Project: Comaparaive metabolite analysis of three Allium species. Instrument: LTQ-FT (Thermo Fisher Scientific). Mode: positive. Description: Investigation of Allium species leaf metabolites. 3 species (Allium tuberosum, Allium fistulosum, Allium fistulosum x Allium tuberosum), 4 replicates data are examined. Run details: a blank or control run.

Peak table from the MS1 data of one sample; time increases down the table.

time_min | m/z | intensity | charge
0.08 | 265.955 | 5.5e4 | -
0.25 | 309.999 | 5.6e5 | -
0.25 | 311.995 | 2.1e5 | -
0.25 | 376.040 | 7.7e4 | -
0.42 | 308.002 | 5.5e5 | -
0.50 | 235.181 | 3.4e5 | 1
0.52 | 265.954 | 6.3e4 | 1
0.57 | 235.181 | 2.9e5 | 1
0.67 | 309.998 | 7.0e5 | 1
0.67 | 235.181 | 3.8e5 | 1
0.67 | 265.954 | 7.3e4 | -
0.67 | 609.241 | 5.9e4 | -
0.76 | 311.995 | 1.9e5 | -
0.81 | 309.999 | 5.2e5 | -
0.81 | 309.005 | 6.9e4 | -
0.89 | 235.181 | 3.5e5 | -
0.91 | 311.995 | 2.0e5 | -
0.98 | 609.272 | 3.7e5 | -
1.03 | 309.998 | 6.1e5 | 1
1.13 | 308.001 | 6.6e5 | -
1.15 | 235.181 | 3.4e5 | -
1.15 | 311.001 | 7.6e4 | -
1.18 | 376.039 | 9.9e4 | 1
1.18 | 267.951 | 5.8e4 | -
1.28 | 308.002 | 4.7e5 | -
1.30 | 235.181 | 3.5e5 | 1
1.30 | 265.954 | 6.3e4 | -
1.33 | 267.951 | 6.4e4 | -
1.37 | 308.001 | 6.4e5 | -
1.37 | 309.998 | 5.7e5 | 1
1.37 | 235.181 | 3.0e5 | -
1.50 | 311.995 | 2.3e5 | -
1.50 | 309.005 | 8.7e4 | -
1.52 | 376.039 | 1.1e5 | -
1.57 | 308.002 | 4.9e5 | -
1.57 | 311.996 | 1.8e5 | -
1.77 | 309.999 | 5.0e5 | -
1.77 | 235.181 | 3.7e5 | -
1.89 | 308.001 | 5.5e5 | -
1.94 | 265.954 | 6.7e4 | -
2.03 | 309.999 | 4.9e5 | -
2.03 | 308.002 | 4.3e5 | -
2.03 | 311.996 | 1.8e5 | -
2.21 | 235.181 | 3.3e5 | -
2.21 | 267.951 | 5.4e4 | -
2.23 | 609.261 | 1.7e5 | -
2.23 | 610.295 | 6.2e4 | -
2.33 | 309.998 | 7.8e5 | 1
2.33 | 309.004 | 1.1e5 | -
2.33 | 376.038 | 1.0e5 | -
2.33 | 265.954 | 9.5e4 | 1
2.35 | 235.181 | 3.9e5 | 1
2.43 | 311.995 | 1.7e5 | -
2.45 | 308.001 | 5.4e5 | -
2.55 | 376.039 | 9.8e4 | -
2.55 | 267.951 | 7.6e4 | -
2.57 | 308.001 | 7.3e5 | -
2.57 | 311.995 | 2.5e5 | -
2.57 | 311.001 | 8.2e4 | -
2.57 | 540.614 | 7.0e4 | -
2.64 | 235.181 | 3.5e5 | -
2.64 | 311.996 | 2.0e5 | -
2.77 | 308.002 | 4.9e5 | 1
2.84 | 235.181 | 3.1e5 | -
2.86 | 308.001 | 7.6e5 | 1
2.89 | 311.995 | 2.6e5 | 1
2.91 | 235.181 | 3.6e5 | 1
2.99 | 553.597 | 8.4e4 | -
2.99 | 265.954 | 8.3e4 | 1
2.99 | 540.948 | 5.5e4 | -
3.06 | 308.002 | 4.7e5 | -
3.16 | 309.999 | 5.5e5 | 1
3.16 | 235.181 | 3.7e5 | 1
3.16 | 309.004 | 7.9e4 | -
3.25 | 308.001 | 6.3e5 | -
3.45 | 376.039 | 8.5e4 | -
3.47 | 609.272 | 4.1e5 | -
3.47 | 235.181 | 3.5e5 | -
3.47 | 311.995 | 2.2e5 | 1
3.47 | 267.951 | 6.4e4 | -
3.50 | 308.002 | 5.0e5 | 1
3.55 | 308.001 | 6.3e5 | -
3.57 | 265.954 | 6.9e4 | -
3.72 | 308.002 | 4.4e5 | -
3.72 | 311.996 | 1.8e5 | -
3.79 | 309.004 | 6.3e4 | -
3.82 | 235.181 | 3.2e5 | 1
4.01 | 308.002 | 5.5e5 | -
4.04 | 235.181 | 3.4e5 | -
4.18 | 308.001 | 6.5e5 | -
4.21 | 311.001 | 7.7e4 | 1
4.33 | 309.998 | 6.8e5 | -
4.33 | 311.995 | 2.4e5 | -
4.33 | 265.954 | 8.8e4 | -
4.33 | 609.241 | 5.6e4 | -
4.38 | 235.181 | 3.2e5 | -
4.38 | 309.005 | 6.2e4 | -
4.48 | 308.002 | 4.3e5 | -
4.48 | 376.039 | 9.3e4 | -
4.57 | 308.001 | 4.9e5 | -
4.57 | 311.995 | 1.7e5 | -
4.65 | 235.181 | 3.5e5 | 1
4.67 | 309.998 | 6.3e5 | 1
4.67 | 810.936 | 2.2e5 | -
4.67 | 818.415 | 9.9e4 | 1
4.67 | 811.376 | 9.9e4 | -
4.67 | 810.451 | 8.9e4 | 2
4.67 | 811.438 | 8.0e4 | -
4.67 | 553.597 | 5.9e4 | -
4.67 | 540.614 | 5.8e4 | -
4.70 | 308.002 | 4.5e5 | 1
4.70 | 265.955 | 6.0e4 | -
4.74 | 308.001 | 7.2e5 | 1
4.74 | 609.272 | 4.9e5 | -
4.74 | 311.995 | 2.7e5 | 1
4.74 | 611.289 | 1.5e5 | -
4.74 | 376.039 | 1.0e5 | -
4.74 | 265.954 | 8.4e4 | -
4.77 | 235.181 | 4.0e5 | 1
4.82 | 308.002 | 4.3e5 | -
5.09 | 309.999 | 4.4e5 | -
5.09 | 308.002 | 3.8e5 | -
5.09 | 235.181 | 3.3e5 | 1
5.21 | 609.261 | 1.4e5 | -
5.60 | 311.001 | 6.5e4 | -
5.62 | 267.951 | 5.5e4 | -
5.67 | 311.996 | 1.6e5 | -
5.70 | 309.005 | 6.4e4 | -
5.80 | 309.999 | 4.6e5 | 1
5.80 | 265.954 | 7.1e4 | -
5.85 | 309.004 | 6.6e4 | -
5.87 | 235.181 | 3.4e5 | 1
5.92 | 309.998 | 5.9e5 | -
5.92 | 308.001 | 5.8e5 | -
5.92 | 265.954 | 7.1e4 | -
6.09 | 309.999 | 4.6e5 | -
6.12 | 308.001 | 4.7e5 | -
6.14 | 609.290 | 1.8e6 | -
6.14 | 810.937 | 1.0e6 | 2
6.14 | 376.041 | 9.8e5 | 1
6.14 | 235.181 | 1.5e5 | -
6.53 | 463.130 | 1.0e5 | 1
6.53 | 250.991 | 5.5e4 | -
6.59 | 266.232 | 6.5e4 | -
6.62 | 235.180 | 1.2e5 | -
6.65 | 389.111 | 7.1e4 | -
6.68 | 274.006 | 1.0e5 | -
6.68 | 380.032 | 6.5e4 | 1
6.68 | 537.149 | 6.3e4 | -
6.68 | 406.138 | 5.3e4 | -
6.71 | 250.991 | 6.1e4 | -
6.77 | 249.206 | 6.4e4 | -
6.86 | 463.130 | 1.0e5 | -
6.86 | 265.006 | 9.2e4 | -
6.89 | 214.003 | 8.6e4 | -
6.89 | 266.232 | 5.9e4 | -
7.00 | 224.011 | 6.7e4 | -
7.07 | 266.232 | 7.4e4 | -
7.15 | 249.206 | 5.9e4 | -
7.15 | 214.004 | 5.5e4 | -
7.21 | 235.180 | 1.1e5 | -
7.33 | 235.180 | 1.3e5 | -
7.33 | 378.036 | 1.2e5 | -
7.42 | 235.181 | 1.1e5 | -
7.48 | 480.156 | 8.3e4 | -
7.57 | 378.035 | 1.5e5 | -
7.63 | 266.233 | 6.4e4 | -
7.66 | 265.006 | 9.7e4 | -
7.75 | 235.180 | 1.4e5 | -
7.88 | 274.006 | 1.3e5 | 1
7.88 | 235.181 | 1.2e5 | -
7.88 | 266.232 | 5.7e4 | -
7.91 | 250.990 | 6.0e4 | -
7.95 | 274.007 | 1.1e5 | 1
7.98 | 380.032 | 7.0e4 | -
8.07 | 274.006 | 1.3e5 | -
8.22 | 463.130 | 7.3e4 | -
8.22 | 266.232 | 5.6e4 | -
8.28 | 274.006 | 1.4e5 | -
8.49 | 235.181 | 1.0e5 | -
8.55 | 235.180 | 1.2e5 | -
8.61 | 250.991 | 8.4e4 | -
8.70 | 274.006 | 1.3e5 | 1
8.95 | 274.006 | 1.4e5 | -
8.98 | 250.991 | 7.7e4 | -
9.13 | 274.007 | 1.3e5 | -
9.15 | 235.181 | 1.1e5 | -
9.22 | 235.180 | 1.4e5 | -
9.27 | 274.006 | 1.4e5 | -
9.27 | 250.991 | 7.8e4 | -
9.42 | 250.991 | 7.3e4 | -
9.51 | 274.006 | 1.2e5 | 1
9.75 | 235.180 | 1.1e5 | 1
9.78 | 250.991 | 7.6e4 | -
9.87 | 235.181 | 1.0e5 | -
10.07 | 250.991 | 8.4e4 | -
10.13 | 235.181 | 1.1e5 | -
10.19 | 235.180 | 1.2e5 | -
10.22 | 250.991 | 7.8e4 | -
10.31 | 274.006 | 1.2e5 | -
10.31 | 235.180 | 1.1e5 | -
10.45 | 235.181 | 1.0e5 | 1
10.48 | 274.006 | 1.2e5 | -
10.69 | 250.991 | 7.4e4 | -
10.98 | 235.180 | 1.3e5 | 1
11.05 | 250.991 | 7.5e4 | -
11.13 | 274.007 | 1.1e5 | -
11.22 | 274.007 | 1.2e5 | 1
11.31 | 250.991 | 6.5e4 | -
11.34 | 235.181 | 1.2e5 | -
11.39 | 274.006 | 1.3e5 | -
11.48 | 250.991 | 5.6e4 | -
11.57 | 235.181 | 1.2e5 | -
11.70 | 274.006 | 1.6e5 | -
11.70 | 250.991 | 6.3e4 | -
11.91 | 380.032 | 5.9e4 | -
12.00 | 235.181 | 1.0e5 | -
12.34 | 235.181 | 1.1e5 | -
12.41 | 235.180 | 1.6e5 | -
12.47 | 274.006 | 1.8e5 | 1
12.47 | 224.012 | 5.4e4 | -
12.94 | 224.012 | 5.9e4 | -
13.01 | 274.006 | 1.7e5 | -
13.30 | 224.012 | 7.1e4 | -
13.33 | 235.180 | 1.4e5 | 1
13.39 | 274.006 | 1.8e5 | 1
13.58 | 274.006 | 1.8e5 | -
13.67 | 235.181 | 1.2e5 | 1
13.76 | 235.180 | 1.4e5 | -
13.88 | 235.180 | 1.4e5 | 1
13.94 | 306.999 | 8.6e4 | -
13.94 | 224.012 | 6.9e4 | -
14.00 | 274.007 | 1.4e5 | 1
14.03 | 306.999 | 8.2e4 | 1
14.14 | 224.012 | 6.5e4 | -
14.21 | 306.999 | 6.4e4 | -
14.23 | 235.181 | 1.3e5 | -
14.29 | 224.012 | 5.5e4 | -
14.33 | 274.007 | 1.5e5 | -
14.38 | 380.032 | 7.3e4 | -
14.44 | 235.181 | 1.4e5 | -
14.62 | 235.180 | 1.9e5 | -
14.62 | 306.999 | 1.4e5 | -
14.62 | 224.012 | 9.9e4 | -
14.71 | 306.999 | 1.5e5 | 1
14.71 | 241.074 | 8.9e4 | -
14.74 | 386.015 | 5.4e4 | -
14.77 | 241.074 | 1.0e5 | -
14.77 | 224.012 | 6.1e4 | -
14.83 | 235.180 | 1.5e5 | -
14.98 | 306.999 | 9.0e4 | -
15.04 | 274.006 | 1.2e5 | 1
15.10 | 235.180 | 1.7e5 | -
15.10 | 266.232 | 5.3e4 | -
15.13 | 306.999 | 1.7e5 | -
15.13 | 386.015 | 7.3e4 | -
15.25 | 224.012 | 6.3e4 | -
15.40 | 306.999 | 1.1e5 | 1
15.51 | 224.012 | 7.4e4 | -
16.04 | 224.012 | 7.3e4 | -
16.12 | 378.036 | 1.6e5 | -
16.18 | 235.181 | 1.7e5 | -
16.18 | 274.006 | 9.2e4 | -
16.18 | 224.012 | 5.5e4 | -
16.40 | 224.012 | 7.0e4 | -
16.46 | 235.180 | 1.8e5 | -
16.46 | 306.999 | 1.0e5 | 1
16.52 | 274.007 | 7.9e4 | -
16.55 | 235.180 | 1.7e5 | -
16.66 | 306.999 | 9.6e4 | -
16.83 | 224.012 | 7.5e4 | -
16.88 | 235.181 | 1.7e5 | -
16.88 | 224.012 | 5.7e4 | -
17.00 | 235.180 | 1.8e5 | -
17.22 | 274.006 | 6.8e4 | -
17.42 | 274.006 | 6.6e4 | -
17.48 | 235.180 | 1.8e5 | 1
17.48 | 306.999 | 1.1e5 | -
17.48 | 386.015 | 5.9e4 | -
17.50 | 380.032 | 9.3e4 | -
17.56 | 306.999 | 1.2e5 | -
17.59 | 235.180 | 1.9e5 | -
17.61 | 224.012 | 7.9e4 | -
17.70 | 274.006 | 6.5e4 | -
17.81 | 306.999 | 1.3e5 | -
17.89 | 306.999 | 1.2e5 | -
18.00 | 224.012 | 7.6e4 | -
18.03 | 235.180 | 1.9e5 | 1
18.14 | 378.036 | 1.9e5 | -
18.24 | 224.012 | 7.3e4 | -
18.24 | 274.006 | 5.5e4 | -
18.32 | 306.999 | 1.2e5 | -
18.35 | 235.180 | 2.0e5 | -
18.55 | 224.012 | 8.0e4 | -
18.69 | 306.999 | 1.3e5 | -
18.74 | 378.036 | 1.7e5 | -
18.74 | 306.999 | 1.3e5 | -
18.77 | 224.012 | 8.6e4 | -
19.05 | 306.999 | 1.2e5 | 1
19.05 | 224.012 | 8.2e4 | -
19.08 | 235.180 | 2.0e5 | 1
19.10 | 224.012 | 8.2e4 | -
19.19 | 224.012 | 7.2e4 | -
19.24 | 224.012 | 8.8e4 | -
19.30 | 306.999 | 1.4e5 | -
19.33 | 235.181 | 1.8e5 | -
19.44 | 224.012 | 1.0e5 | -
19.49 | 235.181 | 1.7e5 | 1
19.68 | 306.999 | 1.1e5 | -
20.00 | 224.012 | 1.1e5 | -
20.11 | 235.180 | 2.0e5 | -
20.11 | 241.074 | 1.2e5 | -
20.30 | 235.180 | 2.0e5 | 1
20.30 | 224.012 | 9.0e4 | -
20.38 | 306.999 | 1.0e5 | -
20.46 | 241.074 | 9.1e4 | -
20.55 | 224.012 | 1.2e5 | -
20.64 | 224.012 | 1.1e5 | -
20.64 | 241.074 | 1.0e5 | -
20.72 | 235.181 | 1.9e5 | 1
20.82 | 235.181 | 1.7e5 | -
20.85 | 380.032 | 1.1e5 | -
20.91 | 235.180 | 2.1e5 | -
20.96 | 380.033 | 9.2e4 | -
21.01 | 224.012 | 8.8e4 | -
21.04 | 235.180 | 2.0e5 | -
21.04 | 306.999 | 1.2e5 | -
21.19 | 235.180 | 1.9e5 | -
21.24 | 235.180 | 2.0e5 | -
21.30 | 235.181 | 1.9e5 | -
21.33 | 306.999 | 1.2e5 | -
21.39 | 241.074 | 6.5e4 | -
21.42 | 224.012 | 1.1e5 | -
21.54 | 235.180 | 2.1e5 | -
21.54 | 1118.719 | 8.5e4 | -
21.72 | 306.999 | 1.1e5 | -
21.78 | 224.012 | 1.1e5 | -
21.78 | 357.061 | 6.3e4 | 1
21.81 | 380.033 | 1.0e5 | -
21.84 | 235.180 | 2.0e5 | -
21.93 | 241.074 | 7.7e4 | -
21.96 | 235.180 | 2.1e5 | -
22.02 | 241.074 | 1.1e5 | -
22.45 | 235.180 | 2.0e5 | -
22.45 | 306.999 | 1.1e5 | -
22.48 | 224.012 | 1.3e5 | -
22.48 | 469.353 | 6.2e4 | -
22.50 | 235.181 | 2.2e5 | -
22.53 | 427.041 | 9.8e4 | -
22.56 | 386.015 | 1.7e5 | -
22.59 | 282.101 | 6.5e4 | -
22.62 | 241.074 | 2.0e5 | 1
22.62 | 235.181 | 1.9e5 | -
22.64 | 224.012 | 1.5e5 | 1
22.70 | 315.093 | 1.0e5 | -
22.72 | 241.075 | 1.5e5 | -
22.75 | 357.061 | 6.6e4 | -
22.86 | 235.180 | 2.1e5 | -
22.86 | 469.353 | 5.7e4 | -
22.92 | 235.181 | 2.0e5 | -
22.98 | 241.074 | 9.6e4 | -
23.12 | 235.181 | 2.1e5 | -
23.14 | 224.012 | 1.4e5 | -
23.20 | 380.033 | 1.2e5 | -
23.23 | 378.035 | 2.4e5 | -
23.31 | 235.180 | 2.2e5 | -
23.31 | 224.012 | 1.5e5 | -
23.31 | 241.074 | 8.9e4 | -
23.34 | 306.999 | 9.3e4 | 1
23.45 | 306.999 | 9.7e4 | -
23.52 | 235.180 | 2.4e5 | -
23.52 | 357.061 | 6.9e4 | -
23.66 | 380.032 | 1.2e5 | -
23.66 | 241.074 | 9.0e4 | -
23.66 | 379.038 | 5.5e4 | -
23.70 | 306.999 | 9.4e4 | -
23.84 | 378.036 | 2.3e5 | -
23.96 | 306.999 | 7.6e4 | -
24.02 | 235.181 | 2.2e5 | -
24.05 | 241.074 | 9.2e4 | -
24.10 | 235.180 | 2.3e5 | -
24.21 | 235.181 | 2.0e5 | -
24.37 | 235.180 | 2.2e5 | -
24.39 | 224.012 | 1.7e5 | -
24.48 | 241.074 | 1.0e5 | -
24.51 | 235.180 | 2.1e5 | -
24.51 | 224.012 | 1.6e5 | -
24.57 | 427.041 | 1.0e5 | -
24.83 | 224.012 | 1.6e5 | -
24.89 | 241.074 | 1.1e5 | -
24.89 | 306.999 | 8.7e4 | -
24.98 | 235.180 | 2.3e5 | -
24.98 | 357.061 | 7.7e4 | 1
25.07 | 241.074 | 1.1e5 | -
25.15 | 224.012 | 1.7e5 | -
25.15 | 306.999 | 9.1e4 | -
25.24 | 224.012 | 1.8e5 | -
25.30 | 306.999 | 8.4e4 | 1
25.33 | 357.061 | 8.0e4 | -
25.38 | 235.181 | 2.1e5 | -
